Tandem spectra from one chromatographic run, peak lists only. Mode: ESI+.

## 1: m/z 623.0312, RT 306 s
#,Mass,rel. int.
1,269.9246,5
2,287.9362,5
3,289.9311,7
4,291.9263,5
5,329.9489,5
6,331.9438,14
7,333.9400,5
8,351.9514,9
9,353.9467,5
10,373.9572,4
11,393.9639,27
12,395.9592,5
13,413.9712,17
14,415.9664,13
15,455.9828,22
16,457.9797,7
17,475.9897,24
18,477.9855,40
19,540.0038,100
20,541.0057,9
21,558.0148,33
22,623.0314,87

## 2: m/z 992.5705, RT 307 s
#,Mass,rel. int.
1,129.0822,7
2,147.0560,8
3,262.0925,16
4,313.2118,8
5,346.0974,29
6,399.2202,8
7,412.2963,11
8,417.1703,10
9,445.1696,37
10,446.1714,9
11,527.3134,6
12,545.2815,7
13,558.2603,25
14,559.2589,8
15,629.2986,6
16,673.3889,10
17,772.4703,7
18,870.4781,8
19,919.0365,7
20,919.5202,9
21,920.0302,12
22,992.5663,100

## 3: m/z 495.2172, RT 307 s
#,Mass,rel. int.
1,105.0080,59
2,106.0104,7
3,120.0572,8
4,129.0792,7
5,130.9819,5
6,136.0505,5
7,137.0554,5
8,148.9934,4
9,155.0608,4
10,211.0594,17
11,211.1238,4
12,212.0651,4
13,299.1607,5
14,383.0978,4
15,439.1589,10
16,475.2018,9
17,493.2168,7
18,493.2703,5
19,493.3248,4
20,495.2177,100

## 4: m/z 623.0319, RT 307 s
#,Mass,rel. int.
1,269.9240,5
2,289.9313,8
3,290.9157,5
4,291.9279,5
5,329.9478,5
6,331.9441,14
7,333.9397,5
8,351.9516,11
9,353.9468,5
10,373.9578,5
11,393.9636,27
12,395.9594,5
13,413.9698,16
14,415.9664,14
15,455.9830,22
16,457.9789,7
17,475.9897,24
18,477.9850,38
19,540.0038,100
20,541.0060,10
21,558.0143,32
22,623.0313,76

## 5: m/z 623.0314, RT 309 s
#,Mass,rel. int.
1,269.9243,6
2,287.9356,5
3,289.9315,8
4,290.9160,6
5,291.9275,5
6,311.9387,5
7,329.9495,5
8,331.9449,16
9,351.9517,10
10,353.9471,5
11,373.9571,5
12,393.9637,25
13,413.9708,18
14,415.9665,15
15,455.9825,23
16,457.9793,7
17,475.9897,24
18,477.9850,41
19,540.0040,100
20,541.0069,11
21,558.0147,33
22,623.0319,82

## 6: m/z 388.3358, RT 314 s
#,Mass,rel. int.
1,114.0659,10
2,129.0805,4
3,132.0799,74
4,133.0820,7
5,148.9894,3
6,176.9877,4
7,283.2507,100
8,284.2537,18
9,388.3358,9

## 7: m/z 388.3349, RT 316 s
#,Mass,rel. int.
1,88.0494,6
2,114.0661,4
3,120.0570,3
4,130.0275,5
5,130.9774,3
6,132.0805,65
7,133.0136,3
8,133.0818,11
9,148.9910,3
10,150.0891,3
11,183.1323,4
12,225.0276,13
13,227.0076,4
14,283.2524,100
15,284.2535,29
16,285.2619,6
17,299.0457,5
18,388.3352,15

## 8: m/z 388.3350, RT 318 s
#,Mass,rel. int.
1,70.0354,10
2,84.0529,6
3,88.0487,7
4,114.0670,8
5,120.0548,6
6,130.0275,7
7,130.9784,8
8,132.0805,80
9,149.0268,7
10,167.0355,10
11,176.9869,5
12,207.0157,18
13,223.0492,24
14,224.0480,5
15,225.0281,93
16,226.0308,9
17,227.0120,7
18,283.2519,100
19,284.2534,22
20,299.0516,18
21,300.0536,9
22,388.3324,13

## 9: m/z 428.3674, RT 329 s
#,Mass,rel. int.
1,309.2687,100
2,310.2721,26
3,311.2782,3
4,428.3655,5

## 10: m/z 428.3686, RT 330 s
#,Mass,rel. int.
1,83.0569,4
2,309.2690,100
3,310.2725,26
4,311.2732,4
5,428.3673,7

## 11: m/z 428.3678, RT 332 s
#,Mass,rel. int.
1,97.0770,3
2,121.0802,3
3,309.2680,100
4,310.2736,20
5,311.2767,5
6,428.3665,8

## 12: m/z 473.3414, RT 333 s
#,Mass,rel. int.
1,251.0352,8
2,307.0982,13
3,363.1670,6
4,473.3409,100

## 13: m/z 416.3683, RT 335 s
#,Mass,rel. int.
1,283.2507,65
2,284.2554,13
3,297.2678,100
4,298.2704,26
5,299.2715,3
6,416.3655,7

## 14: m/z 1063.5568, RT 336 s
#,Mass,rel. int.
1,129.0781,6
2,231.0673,12
3,272.1664,4
4,302.1065,13
5,399.1261,5
6,417.1366,38
7,418.1409,9
8,419.1310,5
9,483.2408,7
10,484.2452,4
11,502.2328,8
12,530.2242,32
13,531.2320,8
14,643.3118,12
15,644.3081,6
16,665.2947,4
17,669.3210,8
18,833.4240,6
19,889.4691,5
20,926.4517,5
21,1004.0261,5
22,1063.5531,100

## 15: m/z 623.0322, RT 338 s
#,Mass,rel. int.
1,269.9251,5
2,287.9368,4
3,289.9324,8
4,290.9178,5
5,329.9488,5
6,331.9441,15
7,333.9406,5
8,351.9522,10
9,353.9480,5
10,373.9571,5
11,393.9637,26
12,395.9612,5
13,413.9709,17
14,415.9667,16
15,455.9835,22
16,457.9797,7
17,475.9893,24
18,477.9854,36
19,540.0041,100
20,541.0063,9
21,558.0145,33
22,623.0315,84

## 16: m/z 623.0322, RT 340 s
#,Mass,rel. int.
1,269.9244,5
2,287.9361,5
3,289.9316,8
4,290.9161,5
5,329.9494,6
6,331.9447,14
7,333.9394,4
8,351.9517,9
9,353.9488,6
10,373.9568,5
11,393.9639,24
12,395.9611,5
13,413.9715,17
14,415.9662,15
15,455.9830,22
16,457.9802,6
17,475.9901,25
18,477.9859,39
19,540.0046,100
20,541.0075,9
21,558.0153,34
22,623.0314,82

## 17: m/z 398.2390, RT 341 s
#,Mass,rel. int.
1,283.2539,10
2,396.1744,4
3,398.2379,100

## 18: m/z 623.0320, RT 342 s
#,Mass,rel. int.
1,269.9248,5
2,287.9367,5
3,289.9315,9
4,290.9156,5
5,291.9279,5
6,331.9442,14
7,333.9407,6
8,351.9519,10
9,353.9474,6
10,373.9574,5
11,393.9644,26
12,395.9617,5
13,413.9711,17
14,415.9670,13
15,455.9829,22
16,457.9802,6
17,475.9899,27
18,477.9853,42
19,540.0037,100
20,541.0068,11
21,558.0152,34
22,623.0322,83

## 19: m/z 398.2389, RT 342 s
#,Mass,rel. int.
1,107.0624,3
2,283.2520,6
3,398.2407,100

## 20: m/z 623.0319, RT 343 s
#,Mass,rel. int.
1,125.9688,4
2,269.9252,5
3,287.9366,5
4,289.9315,8
5,291.9282,5
6,331.9449,14
7,333.9411,5
8,351.9521,10
9,353.9494,5
10,373.9561,4
11,393.9642,25
12,395.9596,5
13,413.9721,15
14,415.9665,15
15,455.9836,19
16,457.9790,6
17,475.9899,25
18,477.9855,39
19,540.0035,100
20,541.0054,10
21,558.0158,33
22,623.0316,80

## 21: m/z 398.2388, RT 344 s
#,Mass,rel. int.
1,84.0538,6
2,283.2502,7
3,311.2818,5
4,398.2388,100

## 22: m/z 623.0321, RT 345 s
#,Mass,rel. int.
1,125.9689,5
2,269.9242,6
3,287.9360,5
4,289.9326,9
5,290.9165,5
6,291.9279,5
7,329.9488,5
8,331.9448,13
9,333.9405,5
10,351.9515,10
11,393.9645,24
12,395.9622,5
13,413.9716,16
14,415.9659,13
15,455.9830,23
16,457.9778,7
17,475.9902,23
18,477.9855,41
19,540.0043,100
20,541.0053,9
21,558.0153,34
22,623.0317,83

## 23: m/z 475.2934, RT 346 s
#,Mass,rel. int.
1,251.0338,100
2,252.0379,13
3,269.0468,4
4,307.0981,81
5,308.1020,21
6,363.1638,66
7,364.1682,13
8,419.2278,3

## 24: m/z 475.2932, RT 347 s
#,Mass,rel. int.
1,147.0957,3
2,251.0340,100
3,252.0371,18
4,307.0992,83
5,308.1028,18
6,363.1641,57
7,364.1695,12
8,419.2254,3

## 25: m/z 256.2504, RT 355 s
#,Mass,rel. int.
1,74.0305,5
2,88.0466,14
3,102.0681,19
4,128.1214,5
5,229.0812,5
6,256.2496,100

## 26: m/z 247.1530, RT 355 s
#,Mass,rel. int.
1,107.0348,13
2,120.0578,26
3,124.0641,100
4,125.0617,11
5,148.0657,22
6,154.0523,20
7,165.0926,10
8,167.0020,5

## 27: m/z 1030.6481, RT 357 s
#,Mass,rel. int.
1,786.4568,1
2,917.5559,1
3,1030.6475,100

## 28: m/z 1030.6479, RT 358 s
#,Mass,rel. int.
1,707.4334,2
2,1030.6478,100

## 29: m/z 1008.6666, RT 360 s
#,Mass,rel. int.
1,86.0690,13
2,199.1636,24
3,201.1079,12
4,227.1596,35
5,229.1029,15
6,324.2074,27
7,328.1778,24
8,342.2134,18
9,395.2589,15
10,437.2925,25
11,441.2675,52
12,455.3050,35
13,550.3793,15
14,554.3547,13
15,568.3936,34
16,569.3976,16
17,667.4700,12
18,685.4515,100
19,686.4507,25
20,895.5889,12
21,990.6588,11
22,1008.6680,72

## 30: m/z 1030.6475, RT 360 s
#,Mass,rel. int.
1,1029.6664,1
2,1030.6486,100
3,1031.1385,2

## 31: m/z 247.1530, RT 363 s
#,Mass,rel. int.
1,70.0354,9
2,83.0337,5
3,120.0574,14
4,124.0636,100
5,148.0654,19
6,153.0447,6
7,154.0543,10
8,165.0916,7

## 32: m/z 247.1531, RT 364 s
#,Mass,rel. int.
1,70.0341,7
2,83.0331,9
3,103.0273,5
4,107.0365,8
5,120.0562,22
6,124.0639,100
7,125.0670,4
8,148.0654,30
9,154.0525,11
10,165.0965,8
11,172.0938,5
12,174.1070,5

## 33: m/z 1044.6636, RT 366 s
#,Mass,rel. int.
1,707.4437,1
2,1044.6625,100

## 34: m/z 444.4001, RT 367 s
#,Mass,rel. int.
1,311.2842,100
2,312.2864,22
3,325.2999,17
4,326.3018,4
5,444.3995,11

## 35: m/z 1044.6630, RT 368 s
#,Mass,rel. int.
1,800.4798,1
2,1044.6643,100

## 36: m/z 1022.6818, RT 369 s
#,Mass,rel. int.
1,86.0699,13
2,199.1635,14
3,227.1607,32
4,229.1042,13
5,245.1718,14
6,328.1773,21
7,338.2239,30
8,342.1947,15
9,356.2352,19
10,360.2057,12
11,441.2658,51
12,451.3123,20
13,469.3234,29
14,554.3538,17
15,564.4000,16
16,582.4103,31
17,681.4800,13
18,685.4502,100
19,686.4540,36
20,909.5958,15
21,1004.6716,13
22,1022.6811,75

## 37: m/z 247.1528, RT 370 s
#,Mass,rel. int.
1,98.0345,5
2,107.0359,10
3,120.0564,14
4,124.0643,100
5,125.0647,6
6,148.0655,33
7,154.0545,12

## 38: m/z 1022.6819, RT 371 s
#,Mass,rel. int.
1,86.0695,15
2,199.1638,18
3,227.1606,39
4,229.1033,15
5,245.1732,13
6,328.1784,26
7,338.2252,26
8,342.1938,17
9,356.2357,23
10,441.2667,45
11,442.2680,12
12,451.3116,26
13,469.3253,32
14,554.3531,18
15,564.4010,15
16,582.4103,35
17,681.4792,13
18,685.4507,100
19,686.4526,37
20,697.4411,12
21,909.5953,14
22,1022.6812,81

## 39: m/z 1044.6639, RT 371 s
#,Mass,rel. int.
1,707.4364,1
2,800.4933,1
3,1044.6625,100

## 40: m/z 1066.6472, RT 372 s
#,Mass,rel. int.
1,1048.6302,5
2,1066.6444,100

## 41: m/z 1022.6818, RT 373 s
#,Mass,rel. int.
1,86.0702,23
2,199.1640,19
3,227.1607,34
4,229.1044,14
5,328.1776,28
6,338.2220,28
7,356.2347,33
8,360.2043,16
9,441.2654,45
10,442.2717,15
11,451.3145,26
12,469.3257,31
13,554.3552,17
14,564.3995,15
15,582.4072,31
16,583.4127,15
17,681.4819,13
18,685.4479,100
19,686.4518,36
20,687.4542,15
21,909.5981,14
22,1022.6794,78

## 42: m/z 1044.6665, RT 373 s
#,Mass,rel. int.
1,1044.6649,100

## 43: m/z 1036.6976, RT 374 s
#,Mass,rel. int.
1,86.0689,13
2,199.1646,12
3,227.1607,33
4,245.1712,14
5,328.1782,25
6,342.1944,16
7,352.2402,27
8,370.2523,20
9,395.2578,12
10,441.2672,50
11,442.2676,11
12,465.3273,20
13,483.3397,32
14,554.3534,15
15,578.4142,16
16,596.4280,31
17,685.4500,100
18,686.4548,35
19,695.4972,18
20,923.6090,16
21,1018.6805,15
22,1036.6964,94

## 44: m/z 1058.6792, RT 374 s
#,Mass,rel. int.
1,814.4996,1
2,945.6035,1
3,1058.6799,100

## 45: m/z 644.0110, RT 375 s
#,Mass,rel. int.
1,255.2190,18
2,256.2232,6
3,283.2502,98
4,284.2534,20
5,311.2856,25
6,312.2851,6
7,327.1671,6
8,640.5873,9
9,641.3154,5
10,641.4077,100
11,641.5906,14
12,641.9368,12
13,642.4095,45

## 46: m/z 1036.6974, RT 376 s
#,Mass,rel. int.
1,86.0694,11
2,199.1642,12
3,227.1606,28
4,229.1033,13
5,328.1780,21
6,342.1934,14
7,352.2404,26
8,360.2053,12
9,370.2509,19
10,441.2661,45
11,465.3281,20
12,483.3394,28
13,554.3527,15
14,578.4164,11
15,596.4269,28
16,597.4304,11
17,685.4506,100
18,686.4536,37
19,695.4966,13
20,923.6114,16
21,1018.6879,11
22,1036.6967,84

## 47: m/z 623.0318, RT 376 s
#,Mass,rel. int.
1,269.9245,4
2,287.9371,5
3,289.9316,6
4,290.9166,4
5,291.9280,5
6,329.9487,4
7,331.9445,13
8,333.9399,5
9,351.9515,11
10,353.9480,5
11,391.9682,4
12,393.9644,24
13,413.9715,14
14,415.9673,13
15,455.9826,19
16,457.9795,7
17,475.9902,21
18,477.9856,40
19,540.0042,100
20,541.0077,9
21,558.0159,33
22,623.0321,87

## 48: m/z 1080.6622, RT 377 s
#,Mass,rel. int.
1,729.4112,1
2,738.4800,1
3,739.4773,1
4,1058.6835,2
5,1059.6790,2
6,1062.6525,6
7,1063.6494,3
8,1064.6267,1
9,1076.6647,1
10,1077.6796,1
11,1080.6616,100

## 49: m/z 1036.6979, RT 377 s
#,Mass,rel. int.
1,86.0694,13
2,199.1633,12
3,227.1608,33
4,229.1034,15
5,245.1730,12
6,328.1781,24
7,342.1937,16
8,352.2401,27
9,370.2510,19
10,441.2661,47
11,465.3287,22
12,483.3400,31
13,554.3533,18
14,578.4173,15
15,596.4271,31
16,685.4507,100
17,686.4533,37
18,695.4971,14
19,711.4559,12
20,923.6115,13
21,1018.6869,12
22,1036.6976,83

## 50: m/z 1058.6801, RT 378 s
#,Mass,rel. int.
1,707.4322,1
2,814.4918,1
3,945.5940,1
4,1058.6790,100

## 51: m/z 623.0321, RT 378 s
#,Mass,rel. int.
1,269.9253,5
2,287.9365,4
3,289.9317,8
4,290.9158,5
5,291.9265,4
6,329.9472,4
7,331.9442,12
8,351.9520,8
9,353.9469,5
10,373.9566,4
11,393.9643,24
12,395.9585,4
13,413.9707,15
14,415.9668,13
15,455.9827,21
16,457.9795,6
17,475.9890,24
18,477.9854,36
19,540.0035,100
20,541.0054,9
21,558.0142,30
22,623.0316,90

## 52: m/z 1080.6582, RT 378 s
#,Mass,rel. int.
1,729.4194,2
2,738.4849,2
3,1044.6415,1
4,1058.6729,1
5,1059.6936,1
6,1062.6450,7
7,1063.6405,4
8,1076.6592,2
9,1080.6597,100

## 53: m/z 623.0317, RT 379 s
#,Mass,rel. int.
1,125.9684,5
2,269.9254,6
3,287.9379,5
4,289.9314,8
5,291.9275,4
6,311.9363,5
7,331.9445,15
8,351.9513,9
9,353.9481,6
10,373.9571,5
11,391.9690,4
12,393.9645,26
13,413.9717,16
14,415.9668,14
15,455.9830,25
16,457.9794,8
17,475.9895,24
18,477.9860,38
19,540.0037,100
20,541.0079,9
21,558.0149,35
22,623.0311,92

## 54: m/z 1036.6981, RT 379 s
#,Mass,rel. int.
1,86.0692,12
2,227.1608,31
3,245.1723,15
4,328.1773,26
5,342.1948,13
6,352.2393,27
7,360.2033,13
8,370.2528,15
9,441.2665,40
10,465.3277,19
11,483.3387,23
12,554.3541,18
13,572.3660,12
14,578.4136,16
15,596.4268,35
16,597.4304,11
17,685.4500,100
18,686.4536,36
19,711.4584,11
20,923.6094,14
21,1018.6814,13
22,1036.6980,79

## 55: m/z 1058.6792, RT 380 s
#,Mass,rel. int.
1,707.4240,1
2,814.4982,1
3,1058.6798,100

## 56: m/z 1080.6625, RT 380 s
#,Mass,rel. int.
1,1062.6627,6
2,1063.6531,4
3,1080.6608,100

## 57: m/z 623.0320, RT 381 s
#,Mass,rel. int.
1,125.9688,5
2,269.9244,5
3,287.9353,5
4,289.9320,9
5,290.9156,5
6,291.9276,5
7,331.9445,14
8,333.9413,6
9,351.9516,9
10,353.9478,6
11,393.9637,26
12,395.9603,5
13,413.9716,14
14,415.9673,14
15,455.9837,21
16,457.9783,7
17,475.9902,24
18,477.9860,40
19,540.0039,100
20,541.0048,9
21,558.0151,36
22,623.0318,79

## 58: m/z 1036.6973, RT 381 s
#,Mass,rel. int.
1,199.1649,18
2,227.1612,25
3,229.1055,19
4,328.1770,26
5,352.2380,30
6,360.2015,11
7,370.2516,21
8,441.2663,40
9,442.2704,16
10,459.2732,12
11,465.3258,18
12,483.3405,33
13,578.4186,11
14,596.4263,27
15,667.4393,11
16,685.4473,100
17,686.4512,40
18,695.4982,14
19,711.4501,13
20,923.6130,18
21,1018.6886,16
22,1036.6962,82

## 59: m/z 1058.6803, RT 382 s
#,Mass,rel. int.
1,707.4335,1
2,1058.6785,100

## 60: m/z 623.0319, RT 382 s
#,Mass,rel. int.
1,125.9696,5
2,269.9259,6
3,289.9318,8
4,290.9159,6
5,329.9496,5
6,331.9441,12
7,333.9396,5
8,351.9522,11
9,353.9493,5
10,373.9571,5
11,393.9636,26
12,395.9614,4
13,413.9717,16
14,415.9667,15
15,455.9823,23
16,457.9795,6
17,475.9901,26
18,477.9856,40
19,540.0036,100
20,541.0063,11
21,558.0153,35
22,623.0320,86

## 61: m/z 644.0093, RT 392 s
#,Mass,rel. int.
1,216.9074,5
2,255.2176,33
3,283.2514,100
4,284.2556,42
5,311.2838,27
6,312.2847,8
7,640.5860,9
8,641.3408,7
9,641.4227,6
10,641.6012,9
11,644.0082,7

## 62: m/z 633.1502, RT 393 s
#,Mass,rel. int.
1,120.0583,2
2,194.9858,6
3,223.0461,3
4,225.0453,4
5,285.0007,3
6,292.1197,3
7,357.0561,3
8,631.3287,3
9,631.4096,3
10,631.4619,5
11,633.1503,100

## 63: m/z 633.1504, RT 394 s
#,Mass,rel. int.
1,123.0192,3
2,184.8732,4
3,194.9879,4
4,284.9940,2
5,285.9962,3
6,286.9973,3
7,299.0490,2
8,302.0571,2
9,311.2823,2
10,357.0573,3
11,440.3727,2
12,631.4576,5
13,633.1507,100

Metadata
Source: Staphylococcus sp.
Acquired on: impact HD
Study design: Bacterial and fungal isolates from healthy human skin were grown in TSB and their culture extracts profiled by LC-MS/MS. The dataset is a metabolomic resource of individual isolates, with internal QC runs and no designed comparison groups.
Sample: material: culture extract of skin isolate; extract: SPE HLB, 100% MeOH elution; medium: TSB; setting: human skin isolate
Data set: Human Skin Microbiome Isolates
